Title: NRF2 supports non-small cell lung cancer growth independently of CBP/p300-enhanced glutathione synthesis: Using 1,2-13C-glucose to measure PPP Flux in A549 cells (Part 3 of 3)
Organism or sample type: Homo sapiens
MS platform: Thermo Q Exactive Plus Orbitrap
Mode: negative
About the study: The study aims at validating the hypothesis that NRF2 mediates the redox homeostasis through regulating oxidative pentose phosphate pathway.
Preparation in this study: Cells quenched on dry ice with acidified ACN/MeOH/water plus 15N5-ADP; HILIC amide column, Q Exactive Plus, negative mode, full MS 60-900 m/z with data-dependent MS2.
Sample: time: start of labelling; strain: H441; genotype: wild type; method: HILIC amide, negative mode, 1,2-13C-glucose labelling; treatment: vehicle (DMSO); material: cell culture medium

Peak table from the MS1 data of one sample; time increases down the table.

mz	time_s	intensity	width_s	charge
295.018	281	2.1e5	4	-
244.036	281	1.6e5	7	-
255.079	281	1.3e5	7	-
731.115	281	1.2e5	8	-
229.694	281	9.4e4	2	-
376.734	281	1.2e6	8	3
78.958	281	5.1e5	45	-
366.558	281	2.6e5	6	-
214.041	281	1.0e5	4	-
248.846	281	9.5e4	4	-
384.396	281	2.6e5	4	-
222.366	281	1.1e5	2	-
428.838	281	8.6e4	10	-
565.604	282	3.7e5	8	-
362.070	282	1.3e5	5	-
504.759	282	8.8e4	4	-
184.937	282	1.3e5	3	-
143.020	282	1.2e5	2	-
141.021	282	8.9e4	2	-
384.061	282	3.2e5	10	-
274.880	282	2.4e5	42	-
184.380	282	2.3e5	6	-
269.026	282	1.8e5	3	-
248.984	282	1.4e5	45	-
76.969	282	1.4e5	8	-
124.990	282	1.1e5	9	-
249.100	282	1.1e5	3	-
141.070	282	9.4e4	5	-
125.899	283	2.7e5	5	-
282.550	283	1.3e5	4	-
312.023	283	8.9e4	22	-
155.063	283	8.6e4	4	-
576.596	283	8.4e4	10	-
133.013	283	3.3e5	56	-
373.061	283	1.6e5	6	-
143.914	283	1.5e5	43	-
505.422	283	1.1e5	4	-
279.000	283	1.0e5	14	-
336.898	283	7.9e4	4	-
135.944	284	8.6e5	19	-
